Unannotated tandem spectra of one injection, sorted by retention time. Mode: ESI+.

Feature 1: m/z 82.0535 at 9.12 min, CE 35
{"msms": [[54.896,19],[56.050,24],[64.055,20],[82.053,100]]}

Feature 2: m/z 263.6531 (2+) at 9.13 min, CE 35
{"msms": [[53.037,11],[54.919,14],[66.767,15],[69.486,14],[69.578,14],[69.598,14],[70.066,100],[75.636,13],[84.082,25],[85.765,12],[97.883,13],[110.072,16],[124.500,12],[125.924,12],[127.087,51],[128.071,40],[128.802,13],[129.103,31],[132.885,13],[136.681,12],[147.114,20],[148.112,14],[155.082,15],[178.805,12],[205.129,21],[209.417,13],[227.711,13],[244.166,24],[274.119,11],[299.077,12],[301.186,19],[304.862,17],[304.879,28],[323.411,13],[325.944,13],[372.224,15]]}

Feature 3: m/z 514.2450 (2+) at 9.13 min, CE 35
{"msms": [[79.448,5],[83.132,7],[84.081,8],[86.061,11],[86.097,10],[104.107,9],[110.072,6],[113.071,5],[116.071,5],[117.605,5],[127.087,30],[129.103,15],[141.102,5],[147.523,5],[155.082,36],[167.082,5],[169.097,6],[187.072,6],[187.108,100],[188.112,10],[189.087,7],[206.231,6],[212.095,6],[226.155,7],[244.130,24],[258.110,12],[304.867,8],[343.233,6],[616.269,12],[756.364,7],[771.089,5],[784.359,10],[841.383,19],[862.943,5],[944.516,5],[968.613,6]]}

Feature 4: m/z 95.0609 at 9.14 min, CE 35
{"msms": [[52.950,4],[61.946,4],[61.967,4],[61.979,6],[68.050,13],[69.046,9],[69.936,5],[75.959,4],[95.061,100]]}

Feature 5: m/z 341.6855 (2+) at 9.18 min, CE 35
{"msms": [[60.994,4],[66.014,5],[66.092,5],[66.101,5],[68.791,5],[68.810,5],[70.066,100],[101.072,11],[110.072,14],[115.087,9],[127.087,19],[129.066,9],[129.103,4],[143.108,5],[147.077,6],[155.082,8],[156.077,9],[157.109,5],[175.119,8],[198.124,5],[213.124,6],[226.119,7],[227.103,4],[244.130,12],[255.145,8],[269.143,5],[277.656,23],[306.168,5],[312.166,5],[329.195,20],[354.225,13],[382.220,8],[394.221,5],[411.246,11],[439.242,41],[457.252,10]]}

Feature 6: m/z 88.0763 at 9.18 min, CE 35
{"msms": [[70.066,3],[72.045,1],[88.076,100]]}

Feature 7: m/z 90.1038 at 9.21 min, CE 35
{"msms": [[61.914,22],[61.925,25],[66.893,29],[66.956,30],[72.060,25],[72.082,100],[75.976,26],[75.981,36],[82.944,29]]}

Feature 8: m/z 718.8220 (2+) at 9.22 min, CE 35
{"msms": [[101.072,17],[127.087,19],[141.102,24],[143.082,19],[155.082,29],[169.098,37],[171.077,60],[244.130,100],[268.130,21],[286.104,13],[339.167,15],[414.199,57],[438.199,12],[448.201,20],[511.252,70],[512.256,13],[533.235,16],[600.274,15],[603.283,13],[617.279,15],[628.268,50],[629.272,13],[654.795,76],[655.296,41],[681.320,54],[682.322,14],[728.333,19],[756.326,43],[757.330,16],[798.337,31],[895.389,20],[926.397,27],[1023.457,14],[1065.458,17],[1193.522,21],[1308.585,12]]}

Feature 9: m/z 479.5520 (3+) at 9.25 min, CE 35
{"msms": [[101.071,18],[110.072,11],[127.087,14],[129.066,23],[129.103,24],[141.102,14],[143.082,16],[149.024,36],[155.082,13],[169.097,11],[171.077,19],[183.077,13],[193.839,11],[201.125,15],[223.064,24],[225.043,14],[244.130,23],[268.129,24],[299.063,38],[314.639,14],[355.069,12],[369.828,12],[399.672,19],[400.176,11],[403.315,11],[438.197,15],[448.200,44],[518.814,11],[519.239,14],[533.234,100],[533.735,65],[534.239,12],[628.268,13],[798.338,25],[799.340,11],[1136.320,15]]}

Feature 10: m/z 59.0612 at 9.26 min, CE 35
{"msms": [[59.061,100]]}

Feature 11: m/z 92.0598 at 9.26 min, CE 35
{"msms": [[56.740,93],[61.202,100],[61.361,80],[62.667,94],[63.755,95],[66.305,96],[66.534,90],[69.013,74],[69.113,76],[69.254,70],[71.674,82],[78.799,89],[82.424,83],[83.240,70]]}

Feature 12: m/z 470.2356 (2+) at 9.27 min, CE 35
{"msms": [[70.066,100],[72.082,7],[86.061,16],[90.056,21],[101.071,7],[127.087,11],[129.103,8],[132.077,7],[141.103,15],[147.077,38],[155.081,7],[169.097,16],[171.077,27],[197.104,28],[214.130,14],[226.118,9],[242.114,15],[244.130,7],[313.157,7],[315.166,15],[339.167,11],[340.678,9],[361.683,24],[362.184,8],[397.202,18],[425.713,6],[427.243,20],[428.244,6],[455.236,28],[470.235,11],[485.236,11],[597.311,19],[598.313,9],[625.306,39],[626.308,14],[765.395,8]]}

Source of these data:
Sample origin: Bacteroides thetaiotaomicron
Instrument: Thermo Q-Exactive HF
Study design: Stable isotope-resolved metabolomics of polyamine biosynthesis by gut microbes. Fecal microbes from healthy humans and mice, and single Bacteroides strains, were incubated anaerobically with 13C-labelled inulin. Human and mouse microbiomes are compared.
Strain: ATCC 29148
Time: 24 h
Material: microbial cells
Treatment: 13C-labelled inulin tracer
Method: HILIC-HRMS
Title: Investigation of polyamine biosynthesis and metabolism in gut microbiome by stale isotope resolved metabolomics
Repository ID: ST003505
